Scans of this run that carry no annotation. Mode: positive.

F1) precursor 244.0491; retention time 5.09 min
54.932  5
83.108  4
84.052  9
84.970  6
99.120  6
102.010  4
144.972  7
165.948  4
189.070  4
202.101  5
204.090  100
217.034  4
222.036  81
227.034  5

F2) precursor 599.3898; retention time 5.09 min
84.068  8
102.103  14
166.043  10
184.153  100
202.128  11
216.171  60
242.066  4
285.249  8
298.185  100
302.092  16
385.245  32
459.280  7
467.361  7
499.308  19

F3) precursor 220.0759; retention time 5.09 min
76.997  4
95.041  23
105.066  5
105.964  4
129.883  4
135.073  2
141.040  7
142.016  10
163.878  3
183.820  2
196.954  3
202.009  100
204.076  2
205.111  5

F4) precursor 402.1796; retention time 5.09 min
90.992  28
99.038  89
100.002  31
149.034  35
167.085  35
171.066  30
221.024  31
222.131  52
224.979  82
225.986  100
239.200  26
240.087  57
296.105  95
300.004  48

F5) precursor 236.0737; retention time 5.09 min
56.971  100
57.947  27
76.907  10
84.925  18
95.083  36
102.069  13
105.091  11
107.084  9
140.898  28
179.117  17
180.104  88
213.050  13
218.023  15
219.090  81

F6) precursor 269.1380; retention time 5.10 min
55.016  51
55.898  11
57.002  75
66.896  11
71.029  40
83.053  23
88.045  11
99.131  100
100.026  54
157.962  34
163.937  59
193.059  11
216.144  17
242.011  19

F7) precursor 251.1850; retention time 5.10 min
56.992  25
58.991  100
60.058  29
85.035  32
100.964  34
149.028  26
149.933  20
192.929  20
196.090  71
224.033  26
229.036  78
233.955  31
234.922  41
235.297  49

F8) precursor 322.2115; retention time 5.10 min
72.980  21
98.855  37
102.099  96
123.090  65
142.995  36
145.077  21
159.072  25
163.982  100
193.108  55
199.046  28
202.147  27
260.069  25
272.160  37
304.072  28

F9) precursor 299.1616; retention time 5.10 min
44.998  16
54.968  39
57.004  52
71.046  17
80.945  21
85.045  14
94.940  18
99.103  14
101.010  18
110.972  15
230.865  39
270.733  15
281.055  100
282.991  35

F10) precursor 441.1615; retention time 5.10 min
99.108  31
100.077  12
102.051  40
123.148  33
184.088  16
202.093  32
216.106  47
217.060  9
234.116  12
285.191  32
335.013  100
353.076  10
391.765  13
392.240  19

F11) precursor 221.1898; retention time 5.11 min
57.045  2
57.986  6
73.100  35
81.019  6
90.966  100
93.017  4
95.071  4
102.032  5
105.087  6
123.044  5
161.081  4
179.107  3
203.058  3
204.051  7

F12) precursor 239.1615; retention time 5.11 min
74.076  53
85.951  55
88.961  40
90.958  98
98.993  100
117.046  58
124.964  66
156.021  41
183.884  63
196.925  45
212.124  43
213.957  66
221.938  96
222.268  100

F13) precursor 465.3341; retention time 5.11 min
72.982  24
97.092  13
149.159  16
150.053  17
265.082  10
323.015  15
337.035  14
342.801  12
344.134  17
359.812  18
361.033  27
361.996  100
432.074  62
447.886  17

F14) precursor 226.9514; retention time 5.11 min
55.012  100
56.969  3
72.969  19
85.016  15
85.973  2
90.951  30
204.097  2
224.943  2

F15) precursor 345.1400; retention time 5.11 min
102.127  4
204.059  28
222.043  100

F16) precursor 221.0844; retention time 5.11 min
73.046  13
74.976  7
91.000  15
92.061  3
93.034  11
100.088  8
109.089  3
121.007  3
148.981  100
177.012  6
178.907  5
204.784  5
205.123  23
208.986  7

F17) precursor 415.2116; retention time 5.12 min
73.045  11
90.979  15
119.031  100
133.008  3
135.068  4
220.112  5
273.912  5
345.019  23

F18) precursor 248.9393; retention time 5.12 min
56.920  28
59.024  29
86.090  22
95.017  20
109.146  13
118.111  60
137.138  22
161.098  100
193.075  82
203.126  15
213.147  24
220.766  14
226.014  18
230.975  28

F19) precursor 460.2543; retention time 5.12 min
122.997  25
148.907  37
150.041  31
166.914  50
168.073  32
216.138  100
221.050  25
225.006  58
226.064  46
239.015  42
239.934  29
246.129  85
299.034  39
299.937  41

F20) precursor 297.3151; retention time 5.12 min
57.035  28
68.995  14
71.038  14
72.882  20
81.001  25
83.055  9
90.961  25
97.088  14
111.088  9
225.080  47
226.089  16
227.086  100
229.030  10
281.037  15

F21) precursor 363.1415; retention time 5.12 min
56.898  53
57.921  17
80.966  11
90.947  52
102.029  19
123.100  21
140.169  10
148.922  100
158.920  23
202.037  14
222.005  5
240.078  6
312.922  6
313.266  19

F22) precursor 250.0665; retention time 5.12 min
56.957  35
80.994  47
84.029  56
99.028  100
123.043  42
144.978  45
159.156  52
194.112  44
202.109  95
203.953  55
206.134  44
221.986  45
227.012  42
231.979  86

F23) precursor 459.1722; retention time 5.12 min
148.893  96
151.021  35
166.956  100
169.069  46
221.007  29
222.930  39
224.935  67
226.121  28
227.124  63
239.035  54
240.992  38
246.068  37
299.035  48
301.128  61

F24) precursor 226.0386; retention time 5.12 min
57.031  11
68.989  9
78.998  29
81.101  100
83.011  4
91.007  5
95.078  7
97.132  5
99.069  7
105.041  85
109.084  5
123.066  5
147.095  10
197.021  24

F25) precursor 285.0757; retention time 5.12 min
54.982  38
62.937  24
84.035  39
85.002  59
98.999  64
142.035  51
143.148  49
144.118  63
159.983  42
215.944  21
225.944  36
243.946  61
268.896  23
285.077  100

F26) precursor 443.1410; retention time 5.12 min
56.955  6
71.027  13
121.103  5
139.100  12
167.136  2
185.111  24
203.121  100
221.093  2
222.066  4
239.029  3
240.044  3
315.153  4

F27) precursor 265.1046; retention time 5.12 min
56.919  41
69.039  20
81.002  28
98.971  32
102.086  100
123.056  24
135.005  18
144.970  56
149.068  21
158.965  32
177.067  32
202.143  30
215.213  23
246.136  20

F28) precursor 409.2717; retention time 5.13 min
71.027  12
82.910  7
113.095  8
210.973  8
223.016  6
228.971  100
259.756  6
270.956  69
280.216  6
295.058  6
306.714  9
328.159  6
348.923  6
392.442  7

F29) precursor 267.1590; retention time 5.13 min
56.920  28
68.936  11
83.000  12
84.883  100
94.997  25
99.053  36
102.952  16
135.159  10
165.046  11
225.106  11
225.916  42
243.969  84
249.083  26
262.065  10

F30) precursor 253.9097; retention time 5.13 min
56.970  40
85.121  100
98.996  76
106.965  40
123.999  50
180.161  58
197.200  40
198.191  74
224.826  44
225.825  96
228.850  50
231.188  49
236.099  57
251.938  61

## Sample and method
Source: Homo sapiens
Acquired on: Orbitrap Eclipse
Preparation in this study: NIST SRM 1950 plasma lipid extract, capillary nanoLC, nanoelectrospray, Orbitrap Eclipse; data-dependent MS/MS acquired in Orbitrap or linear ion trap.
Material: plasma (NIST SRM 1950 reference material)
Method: MS/MS in quadrupole linear ion trap
Data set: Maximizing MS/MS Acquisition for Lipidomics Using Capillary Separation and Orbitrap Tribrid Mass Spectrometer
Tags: lipidomics, nanoLC, tribrid instrument
MassIVE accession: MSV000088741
